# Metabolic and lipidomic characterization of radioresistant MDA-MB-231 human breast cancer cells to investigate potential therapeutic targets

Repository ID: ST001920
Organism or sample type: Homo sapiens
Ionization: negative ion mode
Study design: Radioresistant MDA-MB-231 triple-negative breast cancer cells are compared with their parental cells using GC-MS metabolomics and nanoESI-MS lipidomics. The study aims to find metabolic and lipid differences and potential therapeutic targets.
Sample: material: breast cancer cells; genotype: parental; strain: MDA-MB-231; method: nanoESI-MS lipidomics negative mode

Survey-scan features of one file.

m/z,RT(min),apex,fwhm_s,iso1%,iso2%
776.6,1.10,3.1e3,8,-,-
1014.5,1.10,2.9e3,7,-,-
1063.5,1.10,2.6e3,3,-,-
621.0,1.10,2.5e3,9,-,-
831.6,1.10,2.4e3,9,-,-
1042.4,1.10,2.4e3,5,70,-
863.7,1.10,5.6e3,2,-,-
1038.7,1.10,2.5e3,28,-,-
568.2,1.10,5.7e3,4,-,-
616.2,1.10,5.7e3,7,56,-
560.5,1.10,5.4e3,1,-,-
612.1,1.10,4.6e3,10,-,-
592.3,1.10,4.3e3,3,-,-
557.9,1.10,3.3e3,1,-,-
886.2,1.10,3.3e3,2,-,-
775.6,1.10,3.2e3,3,-,-
622.1,1.10,2.3e3,19,-,-
508.1,1.10,2.3e3,4,-,-
606.9,1.10,4.6e3,11,-,-
540.3,1.10,3.8e3,4,-,-
857.6,1.10,2.4e3,9,76,-
748.6,1.11,5.7e3,4,-,-
613.1,1.11,4.1e3,5,-,-
507.1,1.11,3.0e3,9,-,-
1040.7,1.11,2.9e3,3,-,-
766.5,1.11,2.5e3,6,-,-
550.5,1.11,2.3e3,2,-,-
580.8,1.11,2.6e3,5,-,-
1038.3,1.11,2.6e3,13,72,-
631.4,1.11,2.5e3,4,-,-
837.5,1.11,2.5e3,7,-,-
761.1,1.11,5.8e3,13,-,-
588.0,1.11,5.8e3,3,-,-
583.9,1.11,5.6e3,2,-,-
616.4,1.11,4.8e3,1,-,-
508.7,1.11,4.8e3,1,-,-
758.1,1.11,4.0e3,6,-,-
640.2,1.11,3.6e3,4,-,-
549.2,1.11,3.2e3,10,-,-
510.1,1.11,3.2e3,11,-,-
764.5,1.11,2.3e3,9,-,-
540.5,1.11,2.2e3,1,-,-
575.7,1.11,2.2e3,4,-,-
582.3,1.11,4.7e3,6,-,-
576.0,1.11,3.3e3,13,-,-
648.4,1.11,2.3e3,6,-,-
718.6,1.11,4.3e3,7,-,-
580.2,1.11,3.7e3,7,-,-
831.8,1.11,3.0e3,11,83,-
806.4,1.11,3.0e3,13,-,-
806.1,1.11,2.3e3,2,-,-
511.1,1.12,6.0e3,5,54,-
594.7,1.12,4.5e3,2,-,-
593.5,1.12,3.9e3,1,-,-
808.9,1.12,3.5e3,4,-,-
591.1,1.12,3.5e3,12,-,-
550.3,1.12,3.5e3,6,-,-
745.6,1.12,3.1e3,4,-,-
569.0,1.12,2.9e3,7,-,-
633.1,1.12,2.8e3,4,-,-
630.8,1.12,2.7e3,4,-,-
761.1,1.12,5.2e3,7,-,-
861.6,1.12,3.8e3,8,51,-
551.1,1.12,3.0e3,13,-,-
761.8,1.12,2.7e3,1,-,-
748.7,1.12,4.6e3,3,-,-
557.1,1.12,4.5e3,10,-,-
579.2,1.12,3.2e3,14,-,-
510.5,1.12,3.1e3,2,-,-
556.4,1.12,2.7e3,4,-,-
619.0,1.12,2.5e3,7,-,-
722.6,1.12,2.4e3,3,53,-
838.5,1.12,2.3e3,4,-,-
1068.5,1.12,2.2e3,13,-,-
567.1,1.12,4.9e3,4,-,-
612.0,1.12,4.6e3,7,-,-
759.3,1.12,3.8e3,4,-,-
579.1,1.12,2.9e3,10,-,-
613.6,1.12,2.8e3,3,-,-
1040.2,1.12,2.7e3,3,85,-
805.1,1.12,2.4e3,1,-,-
483.2,1.12,2.2e3,4,-,-
835.6,1.12,5.6e3,7,-,-
509.3,1.12,5.3e3,1,-,-
616.1,1.12,5.3e3,3,53,-
863.6,1.12,5.2e3,3,-,-
590.1,1.12,3.9e3,10,-,-
888.7,1.12,3.8e3,3,-,-
748.9,1.12,3.8e3,1,-,-
566.8,1.12,3.3e3,4,-,-
807.6,1.13,6.0e3,11,-,-
611.3,1.13,5.7e3,3,-,-
559.4,1.13,4.9e3,1,-,-
634.8,1.13,2.8e3,9,51,-
578.8,1.13,2.8e3,5,-,-
821.6,1.13,2.5e3,4,-,-
642.2,1.13,2.2e3,10,-,-
808.0,1.13,4.9e3,4,-,-
607.5,1.13,4.6e3,7,-,-
534.2,1.13,4.0e3,3,-,-
